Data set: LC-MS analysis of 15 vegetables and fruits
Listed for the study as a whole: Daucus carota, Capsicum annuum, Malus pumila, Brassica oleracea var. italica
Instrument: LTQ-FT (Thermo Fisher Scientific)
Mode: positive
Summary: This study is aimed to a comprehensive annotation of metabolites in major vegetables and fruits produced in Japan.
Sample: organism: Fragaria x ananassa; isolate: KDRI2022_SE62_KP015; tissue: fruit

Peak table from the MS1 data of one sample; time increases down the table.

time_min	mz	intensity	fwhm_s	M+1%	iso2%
68.65	748.642	1.5e4	71	-	-
68.65	671.965	1.5e4	137	-	-
68.65	964.825	1.3e4	71	-	-
68.71	512.284	5.1e3	21	-	-
68.76	610.559	8.1e3	31	-	-
68.76	673.639	5.4e3	44	-	-
68.76	254.102	4.5e3	50	-	-
68.83	295.226	5.8e3	65	-	-
68.83	611.607	5.5e3	32	-	-
68.83	519.112	4.7e3	55	-	-
68.83	512.272	4.3e3	17	-	-
68.83	378.246	3.9e3	22	-	-
68.88	846.066	7.0e3	53	-	-
68.98	1120.597	8.3e3	48	-	-
68.98	613.691	7.1e3	74	-	-
68.98	561.193	6.9e3	23	-	-
68.98	363.293	6.0e3	68	-	-
69.05	233.153	2.2e4	27	-	-
69.05	562.953	7.0e3	36	-	-
69.12	300.289	1.2e4	17	-	-
69.12	274.180	9.6e3	17	-	-
69.26	316.283	5.7e3	41	-	-
69.32	279.158	3.8e3	30	-	-
69.43	967.423	8.8e3	48	-	-
69.51	346.259	2.6e3	30	-	-
69.55	959.673	1.3e4	63	-	-
69.55	256.081	6.4e3	137	-	-
69.55	408.275	5.6e3	54	-	-
69.59	377.287	5.3e3	27	-	-
69.63	646.304	9.0e3	17	-	-
69.63	361.278	4.8e3	68	-	-
69.68	351.336	1.2e4	12	-	-
69.68	839.160	8.4e3	24	-	-
69.68	636.273	8.1e3	23	-	-
69.68	354.206	7.4e3	14	-	-
69.68	673.647	4.6e3	19	-	-
69.68	297.242	4.5e3	47	-	-
69.72	1009.694	2.6e4	17	71	-
69.72	750.204	2.0e4	281	-	-
69.72	451.320	1.6e4	23	-	-
